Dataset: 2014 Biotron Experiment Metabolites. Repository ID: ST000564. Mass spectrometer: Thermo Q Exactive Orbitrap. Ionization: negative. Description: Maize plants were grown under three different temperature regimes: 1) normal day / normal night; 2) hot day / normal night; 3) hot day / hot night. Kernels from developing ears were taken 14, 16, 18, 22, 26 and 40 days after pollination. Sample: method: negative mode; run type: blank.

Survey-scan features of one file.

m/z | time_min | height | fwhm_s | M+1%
190.9913 | 10.63 | 2.1e4 | 6 | -
397.2196 | 10.64 | 1.0e5 | 7 | 22
168.0300 | 10.64 | 2.8e4 | 11 | -
180.0789 | 10.64 | 3.0e4 | 6 | -
87.0082 | 10.65 | 1.6e5 | 5 | -
179.0712 | 10.65 | 3.2e4 | 6 | -
241.1055 | 10.65 | 1.9e4 | 4 | -
173.1180 | 10.65 | 6.4e4 | 5 | 15
248.8997 | 10.65 | 1.8e4 | 5 | -
219.8929 | 10.65 | 1.5e4 | 4 | -
333.0221 | 10.67 | 1.3e5 | 5 | -
113.0114 | 10.67 | 2.3e4 | 2 | -
96.0087 | 10.67 | 2.1e4 | 14 | -
262.9759 | 10.67 | 2.2e4 | 4 | -
203.1289 | 10.68 | 2.7e4 | 18 | -
198.0404 | 10.68 | 1.6e4 | 4 | -
378.1508 | 10.68 | 3.6e4 | 5 | -
310.1631 | 10.69 | 1.1e5 | 5 | 17
185.1181 | 10.69 | 2.1e4 | 12 | -
100.0037 | 10.69 | 6.0e4 | 169 | -
112.9542 | 10.69 | 4.7e4 | 5 | -
90.9803 | 10.69 | 3.6e4 | 12 | -
210.0407 | 10.69 | 2.2e4 | 4 | -
140.9861 | 10.70 | 8.2e4 | 3 | -
449.2761 | 10.70 | 7.3e4 | 5 | 23
102.9485 | 10.70 | 4.2e4 | 18 | -
370.8863 | 10.70 | 1.6e4 | 2 | -
225.1129 | 10.71 | 3.5e4 | 6 | -
112.9599 | 10.71 | 2.8e4 | 13 | -
112.9725 | 10.71 | 8.3e4 | 5 | -
90.9939 | 10.71 | 6.1e4 | 11 | -
89.0240 | 10.72 | 1.5e5 | 29 | -
96.9597 | 10.73 | 1.8e5 | 2 | -
87.0082 | 10.73 | 1.7e5 | 2 | -
316.8742 | 10.73 | 1.7e4 | 5 | -
225.1496 | 10.74 | 1.2e5 | 5 | 13
267.0876 | 10.74 | 6.5e4 | 5 | -
116.0351 | 10.74 | 1.6e4 | 24 | -
269.1394 | 10.75 | 3.4e4 | 5 | -
191.9282 | 10.75 | 2.1e4 | 4 | -
169.0870 | 10.77 | 3.8e4 | 6 | -
482.8761 | 10.77 | 1.5e4 | 5 | -
118.9267 | 10.77 | 3.1e4 | 38 | -
96.9597 | 10.78 | 1.9e5 | 2 | -
91.0932 | 10.78 | 1.7e4 | 13 | -
140.9861 | 10.79 | 7.6e4 | 3 | -
113.0109 | 10.79 | 2.3e4 | 3 | -
91.0213 | 10.79 | 1.8e4 | 3 | -
118.9267 | 10.80 | 3.0e4 | 6 | -
90.9846 | 10.80 | 2.0e4 | 5 | -
117.9287 | 10.81 | 1.0e5 | 241 | 11
374.9058 | 10.81 | 5.2e4 | 380 | -
174.9498 | 10.81 | 2.4e4 | 1 | -
508.8754 | 10.81 | 1.8e4 | 17 | -
96.9597 | 10.81 | 2.0e5 | 1 | -
91.0221 | 10.81 | 1.7e4 | 5 | -
113.0114 | 10.82 | 2.3e4 | 2 | -
134.0361 | 10.82 | 1.5e4 | 11 | -
140.9861 | 10.84 | 8.1e4 | 2 | -
227.1285 | 10.84 | 4.9e4 | 6 | 16
334.9107 | 10.84 | 1.8e4 | 4 | -
151.0123 | 10.84 | 1.7e4 | 3 | -
140.9861 | 10.86 | 8.4e4 | 8 | -
96.9597 | 10.87 | 1.9e5 | 5 | -
170.9443 | 10.87 | 1.1e5 | 11 | -
249.1103 | 10.87 | 1.7e4 | 3 | -
94.9247 | 10.87 | 2.0e4 | 4 | -
130.9925 | 10.87 | 1.6e4 | 9 | -
112.9724 | 10.88 | 6.0e4 | 4 | -
113.0168 | 10.88 | 4.9e4 | 9 | -
75.0081 | 10.88 | 6.5e4 | 17 | -
112.9596 | 10.88 | 2.3e4 | 3 | -
90.9847 | 10.88 | 1.7e4 | 4 | -
171.0661 | 10.89 | 1.6e4 | 12 | -
223.0978 | 10.89 | 1.5e4 | 2 | -
285.9083 | 10.89 | 1.5e4 | 4 | -
168.9891 | 10.89 | 1.6e4 | 6 | -
372.9732 | 10.90 | 1.6e4 | 4 | -
126.0309 | 10.90 | 1.5e4 | 3 | -
117.0458 | 10.91 | 1.9e4 | 23 | -
96.9597 | 10.91 | 2.0e5 | 3 | -
143.0349 | 10.91 | 1.7e4 | 5 | -
72.9924 | 10.92 | 1.9e4 | 31 | -
165.9789 | 10.92 | 4.2e4 | 6 | -
112.9609 | 10.92 | 1.9e4 | 2 | -
316.8744 | 10.93 | 1.7e4 | 4 | -
208.9167 | 10.94 | 1.6e4 | 14 | -
113.0110 | 10.94 | 2.4e4 | 5 | -
91.0217 | 10.94 | 1.6e4 | 6 | -
126.0196 | 10.95 | 2.1e4 | 9 | -
156.9252 | 10.95 | 1.8e4 | 11 | -
263.8771 | 10.95 | 1.6e4 | 5 | -
112.9595 | 10.96 | 2.5e4 | 2 | -
246.8859 | 10.96 | 1.9e4 | 6 | -
164.0841 | 10.96 | 1.7e4 | 5 | -
248.8867 | 10.97 | 1.7e4 | 9 | -
296.8897 | 10.97 | 1.5e4 | 6 | -
394.2256 | 10.98 | 3.3e4 | 5 | -
118.9267 | 10.98 | 3.0e4 | 6 | -
146.9234 | 10.99 | 5.9e4 | 218 | -
412.9665 | 10.99 | 3.2e4 | 5 | -
322.9766 | 10.99 | 3.0e4 | 5 | -
431.2279 | 10.99 | 2.6e4 | 4 | -
112.9605 | 11.00 | 1.9e4 | 6 | -
102.9485 | 11.01 | 3.8e4 | 48 | -
94.9945 | 11.01 | 1.6e4 | 8 | -
281.9862 | 11.01 | 1.7e4 | 5 | -
118.9267 | 11.02 | 2.8e4 | 4 | -
140.9861 | 11.03 | 8.8e4 | 7 | -
409.0195 | 11.03 | 4.0e4 | 5 | -
264.9342 | 11.03 | 2.1e4 | 5 | -
119.9468 | 11.03 | 1.7e4 | 2 | -
510.8799 | 11.03 | 1.5e4 | 2 | -
114.9897 | 11.04 | 1.7e5 | 434 | -
91.0126 | 11.04 | 5.3e4 | 18 | -
309.1707 | 11.04 | 4.5e4 | 4 | 23
87.0082 | 11.04 | 1.9e5 | 20 | -
146.9610 | 11.05 | 1.4e5 | 24 | -
101.0240 | 11.05 | 4.3e4 | 262 | -
113.0103 | 11.05 | 2.1e4 | 3 | -
75.0081 | 11.06 | 6.6e4 | 19 | -
113.0241 | 11.07 | 3.3e4 | 16 | -
298.9426 | 11.07 | 1.7e4 | 3 | -
136.9323 | 11.07 | 1.5e4 | 2 | -
465.2073 | 11.07 | 3.6e4 | 5 | 35
129.0194 | 11.08 | 2.8e4 | 23 | -
96.9597 | 11.08 | 1.9e5 | 2 | -
112.9597 | 11.08 | 2.1e4 | 5 | -
193.9069 | 11.08 | 1.6e4 | 4 | -
313.2379 | 11.09 | 2.3e4 | 5 | -
116.0351 | 11.09 | 1.7e4 | 6 | -
238.9318 | 11.09 | 1.7e5 | 470 | -
453.9253 | 11.09 | 1.9e4 | 6 | -
207.1026 | 11.10 | 3.9e4 | 4 | -
319.1131 | 11.10 | 2.1e4 | 4 | -
376.9028 | 11.10 | 2.0e4 | 16 | -
87.0082 | 11.11 | 1.8e5 | 11 | -
251.1259 | 11.11 | 5.9e4 | 4 | -
112.9607 | 11.11 | 1.7e4 | 2 | -
345.2276 | 11.12 | 3.0e4 | 11 | -
112.9533 | 11.13 | 4.8e4 | 5 | -
308.9161 | 11.13 | 4.0e4 | 237 | -
177.0403 | 11.13 | 1.7e4 | 8 | -
283.1915 | 11.13 | 1.5e4 | 3 | -
201.0404 | 11.14 | 1.8e4 | 4 | -
128.0102 | 11.14 | 5.8e4 | 208 | -
189.8889 | 11.14 | 2.4e4 | 2 | -
92.0249 | 11.14 | 2.4e4 | 47 | -
91.0216 | 11.14 | 1.5e4 | 8 | -
394.2261 | 11.15 | 4.1e4 | 4 | -
112.9596 | 11.15 | 2.1e4 | 2 | -
112.8600 | 11.15 | 1.8e4 | 17 | -
96.9597 | 11.16 | 2.0e5 | 4 | -
283.0413 | 11.16 | 3.2e4 | 5 | -
118.9266 | 11.16 | 2.8e4 | 3 | -
113.1101 | 11.17 | 2.7e4 | 10 | -
119.0249 | 11.17 | 1.6e4 | 4 | -
140.9861 | 11.18 | 9.1e4 | 5 | -
112.9724 | 11.18 | 7.2e4 | 19 | -
194.0946 | 11.18 | 2.4e4 | 5 | -
397.2196 | 11.19 | 1.3e5 | 6 | 21
533.1946 | 11.19 | 1.6e4 | 4 | -
449.2761 | 11.19 | 5.7e4 | 5 | 30
465.2076 | 11.19 | 4.7e4 | 5 | 23
91.0259 | 11.19 | 3.6e4 | 13 | -
156.9251 | 11.19 | 1.7e4 | 11 | -
134.0361 | 11.19 | 1.5e4 | 5 | -
173.1180 | 11.20 | 1.0e5 | 8 | 14
241.1053 | 11.20 | 2.6e4 | 6 | -
241.1443 | 11.20 | 2.6e4 | 5 | -
256.1914 | 11.22 | 2.3e4 | 3 | -
91.0126 | 11.23 | 5.0e4 | 8 | -
118.9266 | 11.23 | 2.2e4 | 2 | -
155.9913 | 11.23 | 1.5e4 | 6 | -
181.0870 | 11.24 | 6.0e4 | 6 | -
315.0462 | 11.24 | 5.5e4 | 5 | 18
112.9598 | 11.24 | 1.8e4 | 4 | -
222.9833 | 11.24 | 1.6e4 | 3 | -
113.0241 | 11.24 | 3.5e4 | 31 | -
248.0618 | 11.25 | 3.8e4 | 5 | -
222.9152 | 11.25 | 1.8e4 | 3 | -
264.0489 | 11.25 | 1.6e4 | 6 | -
327.2170 | 11.26 | 1.8e5 | 9 | 21
395.2049 | 11.26 | 3.8e4 | 9 | 27
113.0104 | 11.26 | 1.9e4 | 4 | -
193.9069 | 11.26 | 1.6e4 | 4 | -
140.9861 | 11.27 | 9.2e4 | 7 | -
135.0199 | 11.27 | 1.7e4 | 6 | -
170.9443 | 11.27 | 1.2e5 | 30 | -
301.2019 | 11.27 | 4.1e4 | 6 | -
112.9608 | 11.28 | 1.6e4 | 2 | -
281.0024 | 11.28 | 3.4e4 | 6 | -
89.0240 | 11.29 | 1.6e5 | 22 | -
162.0770 | 11.29 | 1.5e4 | 6 | -
248.8867 | 11.29 | 1.5e4 | 3 | -
129.0194 | 11.31 | 2.8e4 | 11 | -
125.0971 | 11.31 | 1.5e4 | 4 | -
87.0082 | 11.32 | 1.6e5 | 4 | -
237.0739 | 11.32 | 5.4e4 | 5 | -
457.0671 | 11.32 | 3.3e4 | 9 | 14
